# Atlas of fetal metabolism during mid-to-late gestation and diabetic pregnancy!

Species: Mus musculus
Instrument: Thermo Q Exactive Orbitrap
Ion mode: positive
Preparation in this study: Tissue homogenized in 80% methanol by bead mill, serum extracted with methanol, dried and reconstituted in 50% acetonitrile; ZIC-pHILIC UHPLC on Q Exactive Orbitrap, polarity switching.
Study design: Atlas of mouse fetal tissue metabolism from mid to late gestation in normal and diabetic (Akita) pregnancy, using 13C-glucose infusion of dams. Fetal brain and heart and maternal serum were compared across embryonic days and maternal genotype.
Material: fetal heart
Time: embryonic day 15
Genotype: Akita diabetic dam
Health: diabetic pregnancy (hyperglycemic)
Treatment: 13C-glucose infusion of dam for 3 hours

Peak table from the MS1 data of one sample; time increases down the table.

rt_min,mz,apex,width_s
22.96,254.2477,1.2e4,13
22.96,91.0548,1.2e4,23
22.96,270.2428,1.1e4,13
22.96,239.1281,1.1e4,27
22.96,221.0171,1.1e4,33
22.96,150.0268,1.1e4,27
22.96,268.1907,1.0e4,20
22.96,541.0434,1.0e4,33
22.96,149.0599,1.0e4,30
22.96,450.0109,9.8e3,335
22.96,265.1909,9.7e3,17
22.96,327.2276,9.7e3,20
22.96,194.1540,9.6e3,27
22.96,179.1067,8.8e3,40
22.96,201.1851,8.8e3,16
22.96,182.1177,8.6e3,20
22.96,176.1073,8.5e3,13
22.96,272.0329,8.4e3,51
22.96,421.1733,7.8e3,37
22.96,270.2793,7.8e3,17
22.96,287.2216,7.6e3,40
23.01,236.0738,1.0e5,20
23.01,151.0867,3.2e4,20
23.01,219.0475,3.0e4,20
23.01,223.1805,2.8e4,17
23.01,433.3570,2.2e4,27
23.01,338.3415,1.9e4,20
23.01,222.1851,1.8e4,17
23.01,616.1766,1.8e4,41
23.01,156.1385,1.5e4,27
23.01,226.1224,1.4e4,16
23.01,181.1336,1.4e4,17
23.01,174.1490,1.3e4,30
23.01,163.0755,1.3e4,30
23.01,313.9831,1.2e4,112
23.01,318.9386,1.2e4,48
23.01,154.1227,1.2e4,27
23.01,208.1810,1.2e4,16
23.01,680.4798,1.0e4,20
23.01,212.0704,9.0e3,58
23.01,113.1077,7.3e3,20
23.01,268.1038,6.5e3,27
23.07,220.1332,5.5e4,23
23.07,169.1336,4.6e4,30
23.07,236.2009,2.6e4,16
23.07,400.8873,2.0e4,62
23.07,188.9577,1.9e4,30
23.07,245.2013,1.6e4,17
23.07,122.0967,1.3e4,20
23.07,162.0914,1.3e4,20
23.07,261.1960,1.0e4,13
23.07,150.0914,8.3e3,28
23.07,250.1915,7.9e3,27
23.12,158.0965,2.6e4,23
23.12,195.1857,2.5e4,17
23.12,181.1699,2.5e4,17
23.12,190.9574,1.6e4,30
23.12,139.1230,1.4e4,27
23.12,313.3211,9.2e3,21
23.12,179.1179,9.2e3,34
23.12,125.1075,7.8e3,13
23.18,218.2114,7.8e4,21
23.18,396.9158,1.7e4,135
23.18,144.0808,1.6e4,17
23.18,198.0914,1.4e4,14
23.18,226.1593,1.4e4,17
23.18,219.1492,9.5e3,60
23.18,195.1132,9.2e3,21
23.18,192.1017,7.7e3,14
23.18,285.2897,7.2e3,17
23.18,462.1458,5.6e3,90
23.24,122.0603,7.6e4,27
23.24,184.1696,1.8e4,38
23.24,614.5715,9.7e3,35
23.24,198.0553,8.0e3,17
23.24,367.1325,5.2e3,39
23.24,137.0710,5.2e3,21
23.24,157.1336,4.4e3,97
23.30,138.0663,2.0e4,45
23.30,79.0295,6.2e3,35
23.30,321.9134,4.4e3,39
23.36,212.1750,2.4e4,21
23.36,147.0553,5.5e3,18
23.36,117.1389,4.3e3,75
23.36,147.1128,4.3e3,57
23.36,190.1439,3.7e3,39
23.41,164.9707,5.8e3,217
23.47,136.1122,7.6e3,35
23.47,151.0325,6.3e3,25
23.47,298.3466,6.2e3,43
23.47,181.9971,5.0e3,147
23.47,145.9856,4.9e3,164
23.47,390.9638,4.9e3,115
23.47,392.9596,4.2e3,122
23.47,168.1384,3.6e3,72
23.53,212.0591,2.4e4,21
23.53,171.1723,7.5e3,46
23.53,213.1957,4.2e3,39
23.59,186.9525,8.0e3,220
23.59,270.3152,7.8e3,46
23.59,171.0883,6.7e3,64
23.59,642.6025,5.9e3,42
23.65,242.2840,2.3e4,50
23.77,212.0910,5.3e4,29
23.83,295.9726,7.6e3,210
23.83,210.0284,5.9e3,199
23.89,214.2528,1.9e4,64
23.89,170.0814,3.2e3,32
23.95,212.0137,1.6e4,26
23.95,194.9974,1.5e4,164
24.02,193.0020,3.9e4,192
24.02,212.1745,1.3e4,22
24.02,196.0129,6.8e3,195
24.02,212.1148,6.3e3,43
24.02,202.9636,4.7e3,133
24.02,330.2171,3.5e3,51
24.02,143.0703,3.5e3,54
24.02,270.2790,3.2e3,32
24.07,212.0662,8.7e3,43
24.07,169.0019,6.6e3,207
24.07,244.2633,5.6e3,36
24.07,371.0290,3.8e3,101
24.07,500.8899,3.7e3,40
24.07,215.2114,3.2e3,25
24.13,391.9603,1.7e4,230
24.13,201.1485,3.4e3,40
24.13,262.1652,3.2e3,36
24.25,139.0754,3.6e3,104
24.38,154.1226,3.9e3,50
24.38,422.1844,3.7e3,36
24.38,232.1907,3.5e3,29
24.38,199.1329,3.4e3,29
24.49,225.1844,4.0e3,104
24.49,281.2665,3.6e3,79
24.56,243.1954,4.5e3,126
24.56,232.1699,3.3e3,36
24.62,212.0910,4.8e4,43
24.62,361.2118,3.8e3,72
24.62,260.1490,3.7e3,25
24.62,364.3414,3.3e3,58
24.68,212.0733,8.6e3,50
24.68,91.0547,5.0e3,25
24.68,182.0093,3.8e3,83
24.74,258.2790,5.5e3,58
24.74,495.9343,4.1e3,90
24.74,327.1704,3.9e3,18
24.74,297.2422,3.8e3,14
24.74,80.0213,3.5e3,44
24.74,283.2631,3.3e3,40
24.80,212.1771,2.7e4,174
24.80,212.0115,2.3e4,29
24.80,207.0177,5.9e3,150
24.80,79.0406,4.6e3,40
24.80,324.1440,4.4e3,126
24.80,231.1591,4.2e3,108
24.80,167.0817,3.9e3,57
24.80,241.1795,3.9e3,36
24.80,382.0402,3.7e3,26
24.92,224.0914,4.4e3,115
24.92,230.1307,4.1e3,18
24.92,161.1173,3.7e3,14
24.98,300.9281,5.4e3,221
24.98,230.2112,4.0e3,32
24.98,241.1445,3.9e3,61
24.98,87.0559,3.7e3,29
25.04,194.1539,7.5e3,61
25.04,135.1169,4.5e3,65
25.04,268.1541,4.4e3,104
25.04,191.1278,4.2e3,143
25.04,536.1652,4.1e3,36
25.04,188.0919,3.9e3,115
25.10,212.0598,2.7e4,43
25.10,79.0140,4.6e3,32
25.10,180.1132,4.1e3,40
25.15,230.2478,5.7e4,47
25.15,304.2997,1.8e4,54
25.15,409.2443,7.2e3,203
25.15,460.0345,5.1e3,170
25.15,468.3892,4.9e3,209
25.15,257.2219,4.6e3,238
25.15,208.1628,4.3e3,161
25.27,294.1333,4.7e3,195
25.27,408.3682,4.3e3,223
25.27,113.0601,4.1e3,29
25.27,140.0707,4.0e3,75
25.27,138.0914,3.8e3,50
25.33,309.1806,4.5e3,196
25.33,299.1600,4.3e3,43
25.33,219.1954,3.9e3,153
25.39,347.1962,4.0e3,143
25.39,273.1440,3.4e3,42
25.45,212.0681,5.5e3,32
25.45,260.1491,4.3e3,39
25.45,371.3153,4.2e3,143
25.45,211.0968,3.6e3,28
25.51,171.1206,8.6e3,182
25.51,280.1213,4.4e3,24
25.57,202.2166,2.8e4,39
25.57,228.2685,9.3e3,71
25.57,171.1052,5.5e3,189
25.57,212.1643,4.7e3,241
25.57,149.0599,4.6e3,130
25.57,137.0250,4.3e3,140
25.63,331.1734,4.8e3,25
25.63,215.1389,4.1e3,79
25.69,296.2581,4.8e3,248
25.69,247.2266,4.5e3,78
25.75,405.2995,4.1e3,110
25.81,223.1690,4.7e3,161
25.81,287.2215,4.3e3,185
25.81,380.1732,4.2e3,121
25.81,143.0703,4.1e3,25
25.81,89.0715,4.0e3,103
25.81,141.0659,3.9e3,108
25.86,538.0123,4.8e3,157
25.86,184.1083,4.8e3,205
25.86,254.1498,4.3e3,21
25.92,212.1743,1.1e4,25
25.92,212.0736,7.7e3,99
25.92,193.1435,4.6e3,207
25.92,117.1390,4.2e3,67
25.92,242.1388,3.8e3,35
25.98,212.1056,2.6e4,186
25.98,251.1275,5.1e3,203
25.98,241.2163,4.1e3,161
25.98,324.1439,3.8e3,24
25.98,230.2112,3.7e3,28
26.04,200.2373,8.0e3,84
26.10,214.2166,1.1e4,46
26.10,187.2250,5.9e3,102
26.10,194.1291,3.9e3,112
26.10,285.1805,3.7e3,49
26.10,318.9385,3.7e3,28
26.16,213.1959,6.8e3,78
26.21,158.1905,2.4e4,67
26.21,174.1853,6.6e3,39
26.21,196.1333,4.3e3,28
26.21,182.0094,3.9e3,99
26.27,186.2217,4.0e4,182
26.27,241.1446,3.6e3,21
26.33,171.1205,7.4e3,73
26.33,371.3154,3.9e3,42
26.33,280.1542,3.8e3,39
26.39,391.1895,3.9e3,46
26.39,306.3001,3.7e3,25
26.45,194.1541,5.4e3,56
26.50,212.1283,3.3e4,138
26.50,243.1955,4.9e3,38
26.50,299.1601,3.9e3,60
26.57,212.1798,1.5e4,21
26.57,273.1443,4.3e3,39
26.57,364.3418,3.3e3,28
26.62,87.0559,4.9e3,137
26.62,250.1048,3.8e3,28
26.68,212.0599,2.5e4,49
26.74,328.2016,3.1e3,28
26.80,208.1628,4.3e3,53
26.86,179.1067,4.7e3,56
26.86,312.1439,3.6e3,25
26.92,243.1954,4.2e3,59
26.92,113.0601,3.7e3,46
26.97,240.1229,4.0e3,21
26.97,140.0707,3.7e3,66
26.97,243.1375,3.7e3,21
27.03,251.1276,4.5e3,45
27.14,216.2322,9.8e3,52
27.14,230.2113,3.9e3,31
27.21,627.1155,4.0e3,77
27.21,241.2163,3.9e3,39
27.26,212.0535,1.4e4,45
27.26,193.1435,4.1e3,52
27.26,159.1574,4.0e3,21
27.26,309.1807,3.9e3,31
27.26,232.1907,3.8e3,94
27.32,171.0536,4.6e3,70
27.32,80.0213,3.8e3,38
27.32,472.2086,3.6e3,28
27.38,219.1956,4.7e3,59
27.38,331.1861,3.9e3,31
27.38,421.1727,3.5e3,31
27.43,182.0094,3.9e3,42
27.50,171.1205,6.6e3,28
27.50,224.1283,4.4e3,24
27.50,319.1663,3.9e3,35
27.55,232.1699,3.5e3,21
27.79,131.1626,4.4e3,35
